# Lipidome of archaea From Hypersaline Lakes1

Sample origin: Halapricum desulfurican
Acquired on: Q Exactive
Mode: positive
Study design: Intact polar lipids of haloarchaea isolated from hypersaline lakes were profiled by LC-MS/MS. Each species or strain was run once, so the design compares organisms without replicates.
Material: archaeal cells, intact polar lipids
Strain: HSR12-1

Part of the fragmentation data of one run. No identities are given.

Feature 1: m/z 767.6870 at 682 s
| m/z | rel. int. |
|---|---|
| 638.9636 | 9 |
| 638.1678 | 9 |
| 637.8285 | 9 |
| 637.7254 | 9 |
| 443.1371 | 12 |
| 338.3422 | 100 |
| 321.3147 | 10 |
| 197.0217 | 10 |
| 110.8444 | 8 |
| 70.9481 | 9 |

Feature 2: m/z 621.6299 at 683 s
| m/z | rel. int. |
|---|---|
| 443.2950 | 13 |
| 443.1211 | 9 |
| 338.3425 | 76 |
| 325.6832 | 9 |
| 321.3171 | 11 |
| 284.2948 | 100 |
| 131.9120 | 9 |
| 131.8381 | 10 |
| 110.8618 | 8 |
| 70.9128 | 9 |

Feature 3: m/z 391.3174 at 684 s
| m/z | rel. int. |
|---|---|
| 391.3208 | 2 |
| 279.1590 | 3 |
| 167.0341 | 24 |
| 149.0236 | 100 |
| 113.1330 | 3 |
| 71.0864 | 19 |
| 57.0708 | 11 |

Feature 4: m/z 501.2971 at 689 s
| m/z | rel. int. |
|---|---|
| 501.2970 | 100 |
| 443.8600 | 6 |
| 443.3537 | 8 |
| 325.9684 | 6 |
| 287.2353 | 17 |
| 249.2368 | 9 |
| 197.2051 | 6 |
| 197.0730 | 8 |
| 197.0229 | 6 |
| 196.9194 | 6 |

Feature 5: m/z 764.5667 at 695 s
| m/z | rel. int. |
|---|---|
| 764.5653 | 93 |
| 658.4860 | 9 |
| 638.4119 | 9 |
| 637.2271 | 9 |
| 442.8483 | 8 |
| 406.3307 | 11 |
| 394.3014 | 99 |
| 393.2977 | 100 |
| 197.0736 | 8 |
| 70.9383 | 11 |

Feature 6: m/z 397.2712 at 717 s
| m/z | rel. int. |
|---|---|
| 397.2709 | 100 |
| 325.8974 | 9 |
| 325.7392 | 11 |
| 249.2931 | 8 |
| 249.2679 | 10 |
| 197.0238 | 9 |
| 196.9678 | 9 |
| 196.9512 | 14 |
| 131.8719 | 12 |
| 70.9082 | 10 |

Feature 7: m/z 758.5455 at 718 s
| m/z | rel. int. |
|---|---|
| 638.7877 | 5 |
| 638.3929 | 4 |
| 638.0029 | 5 |
| 637.6111 | 4 |
| 443.2892 | 4 |
| 400.2375 | 100 |
| 381.2979 | 99 |
| 381.2483 | 4 |
| 261.0871 | 14 |
| 70.9316 | 4 |

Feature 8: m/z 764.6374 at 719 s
| m/z | rel. int. |
|---|---|
| 638.4371 | 16 |
| 638.0068 | 15 |
| 637.6607 | 14 |
| 443.0822 | 17 |
| 406.3288 | 100 |
| 360.3224 | 20 |
| 325.6676 | 17 |
| 249.2293 | 17 |
| 197.0608 | 14 |
| 131.8981 | 18 |

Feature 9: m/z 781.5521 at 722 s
| m/z | rel. int. |
|---|---|
| 781.5549 | 100 |
| 711.9035 | 8 |
| 638.9103 | 7 |
| 638.1111 | 9 |
| 637.3195 | 7 |
| 443.3547 | 7 |
| 423.3070 | 16 |
| 338.9878 | 7 |
| 325.8110 | 7 |
| 197.0070 | 7 |

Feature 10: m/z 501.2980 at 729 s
| m/z | rel. int. |
|---|---|
| 501.2984 | 100 |
| 443.3652 | 11 |
| 325.8546 | 9 |
| 249.2509 | 11 |
| 197.0690 | 9 |
| 197.0053 | 13 |
| 131.9093 | 9 |
| 131.8743 | 12 |
| 131.8389 | 12 |
| 110.8634 | 10 |

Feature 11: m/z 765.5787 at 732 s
| m/z | rel. int. |
|---|---|
| 765.5777 | 100 |
| 638.1660 | 11 |
| 443.3877 | 10 |
| 442.9196 | 11 |
| 338.3425 | 12 |
| 325.8681 | 11 |
| 197.0288 | 13 |
| 110.8484 | 11 |
| 70.9509 | 11 |
| 70.9474 | 10 |

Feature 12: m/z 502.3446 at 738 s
| m/z | rel. int. |
|---|---|
| 484.2916 | 7 |
| 446.2807 | 71 |
| 390.2196 | 100 |
| 334.1569 | 17 |
| 249.3036 | 8 |
| 197.1221 | 8 |
| 197.0406 | 8 |
| 131.8602 | 7 |
| 110.8499 | 6 |
| 70.9479 | 6 |
